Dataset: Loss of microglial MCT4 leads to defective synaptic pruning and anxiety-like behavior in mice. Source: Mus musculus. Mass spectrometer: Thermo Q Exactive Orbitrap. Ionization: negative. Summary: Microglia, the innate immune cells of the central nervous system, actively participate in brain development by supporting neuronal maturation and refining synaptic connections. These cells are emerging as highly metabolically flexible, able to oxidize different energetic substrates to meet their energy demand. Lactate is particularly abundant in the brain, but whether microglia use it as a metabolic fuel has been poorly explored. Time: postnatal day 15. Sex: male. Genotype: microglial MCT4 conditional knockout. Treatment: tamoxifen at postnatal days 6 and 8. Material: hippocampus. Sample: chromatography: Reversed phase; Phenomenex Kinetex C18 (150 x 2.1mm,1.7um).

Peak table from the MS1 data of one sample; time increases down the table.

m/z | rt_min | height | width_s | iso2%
282.885 | 0.85 | 1.3e4 | 3 | -
416.862 | 0.85 | 1.2e4 | 3 | -
350.833 | 0.85 | 1.2e4 | 2 | -
280.908 | 0.85 | 1.0e4 | 3 | -
198.049 | 0.85 | 9.2e3 | 3 | -
236.939 | 0.85 | 8.6e3 | 2 | -
251.989 | 0.85 | 8.2e3 | 5 | -
222.014 | 0.85 | 7.5e3 | 11 | -
250.897 | 0.86 | 9.3e4 | 3 | -
160.948 | 0.86 | 6.2e4 | 5 | -
222.902 | 0.86 | 6.1e4 | 4 | -
192.957 | 0.86 | 6.1e4 | 6 | -
234.923 | 0.86 | 5.6e4 | 4 | -
206.928 | 0.86 | 4.4e4 | 5 | -
304.848 | 0.86 | 2.6e4 | 3 | -
214.048 | 0.86 | 2.6e4 | 3 | -
306.864 | 0.86 | 2.5e4 | 3 | -
182.909 | 0.86 | 2.5e4 | 4 | -
334.859 | 0.86 | 2.4e4 | 3 | -
238.876 | 0.86 | 2.3e4 | 4 | -
288.874 | 0.86 | 2.1e4 | 3 | -
290.890 | 0.86 | 2.1e4 | 3 | -
142.997 | 0.86 | 2.0e4 | 6 | -
152.977 | 0.86 | 1.8e4 | 7 | -
276.853 | 0.86 | 1.6e4 | 4 | -
184.925 | 0.86 | 1.6e4 | 4 | -
252.913 | 0.86 | 1.5e4 | 3 | -
372.836 | 0.86 | 1.3e4 | 2 | -
218.949 | 0.86 | 1.2e4 | 4 | -
320.822 | 0.86 | 1.2e4 | 2 | -
318.864 | 0.86 | 1.2e4 | 3 | -
268.887 | 0.86 | 9.5e3 | 3 | -
224.900 | 0.86 | 8.2e3 | 3 | -
266.892 | 0.86 | 7.6e3 | 3 | -
102.955 | 0.86 | 7.5e3 | 8 | -
298.901 | 0.86 | 7.4e3 | 2 | -
286.874 | 0.86 | 5.9e3 | 3 | -
162.967 | 0.87 | 6.4e4 | 50 | -
220.886 | 0.87 | 6.1e4 | 5 | -
178.941 | 0.87 | 5.8e4 | 9 | -
236.861 | 0.87 | 5.0e4 | 4 | -
166.935 | 0.87 | 3.3e4 | 5 | -
168.951 | 0.87 | 3.0e4 | 5 | -
180.930 | 0.87 | 2.9e4 | 6 | -
164.956 | 0.87 | 2.7e4 | 10 | -
178.933 | 0.87 | 2.3e4 | 9 | -
200.923 | 0.87 | 2.1e4 | 6 | -
220.944 | 0.87 | 2.0e4 | 5 | -
300.964 | 0.87 | 1.9e4 | 7 | -
230.913 | 0.87 | 1.9e4 | 5 | -
123.979 | 0.87 | 1.9e4 | 6 | -
168.027 | 0.87 | 1.8e4 | 17 | -
216.897 | 0.87 | 1.8e4 | 5 | -
260.879 | 0.87 | 1.6e4 | 4 | -
134.924 | 0.87 | 1.6e4 | 6 | -
214.939 | 0.87 | 1.5e4 | 8 | -
190.954 | 0.87 | 1.4e4 | 4 | -
256.995 | 0.87 | 1.3e4 | 20 | -
258.953 | 0.87 | 1.3e4 | 7 | -
384.995 | 0.87 | 1.2e4 | 9 | -
216.928 | 0.87 | 1.1e4 | 9 | -
222.885 | 0.87 | 1.1e4 | 3 | -
302.890 | 0.87 | 9.9e3 | 4 | -
271.998 | 0.87 | 9.5e3 | 5 | -
95.984 | 0.87 | 9.2e3 | 6 | -
286.948 | 0.87 | 9.1e3 | 10 | -
153.066 | 0.87 | 8.9e3 | 7 | -
223.972 | 0.87 | 8.9e3 | 6 | -
207.998 | 0.87 | 8.8e3 | 10 | -
168.017 | 0.87 | 8.1e3 | 6 | -
284.885 | 0.87 | 7.9e3 | 3 | -
340.956 | 0.87 | 7.8e3 | 2 | -
110.023 | 0.87 | 7.8e3 | 55 | -
232.902 | 0.87 | 7.3e3 | 5 | -
316.978 | 0.87 | 5.8e3 | 6 | -
222.134 | 0.88 | 7.3e4 | 5 | -
204.912 | 0.88 | 2.2e4 | 6 | -
72.968 | 0.88 | 2.0e4 | 8 | -
198.904 | 0.88 | 1.5e4 | 5 | -
205.035 | 0.88 | 1.4e4 | 9 | -
188.902 | 0.88 | 1.3e4 | 5 | -
138.940 | 0.88 | 1.1e4 | 8 | -
118.956 | 0.88 | 1.1e4 | 7 | -
272.970 | 0.88 | 9.8e3 | 6 | -
242.922 | 0.88 | 9.2e3 | 10 | -
244.905 | 0.88 | 7.8e3 | 8 | -
310.910 | 0.88 | 5.9e3 | 9 | -
167.042 | 0.88 | 5.7e3 | 5 | -
208.118 | 0.89 | 4.0e4 | 5 | -
184.001 | 0.89 | 1.9e4 | 7 | -
232.892 | 0.89 | 8.1e3 | 8 | -
254.874 | 0.89 | 7.7e3 | 4 | -
183.017 | 0.89 | 7.5e3 | 5 | -
174.917 | 0.89 | 7.5e3 | 4 | -
318.936 | 0.89 | 6.7e3 | 6 | -
278.899 | 0.89 | 4.3e3 | 4 | -
150.946 | 0.90 | 2.5e4 | 12 | -
194.102 | 0.90 | 2.1e4 | 5 | -
182.930 | 0.90 | 1.6e4 | 8 | -
172.928 | 0.90 | 1.5e4 | 8 | -
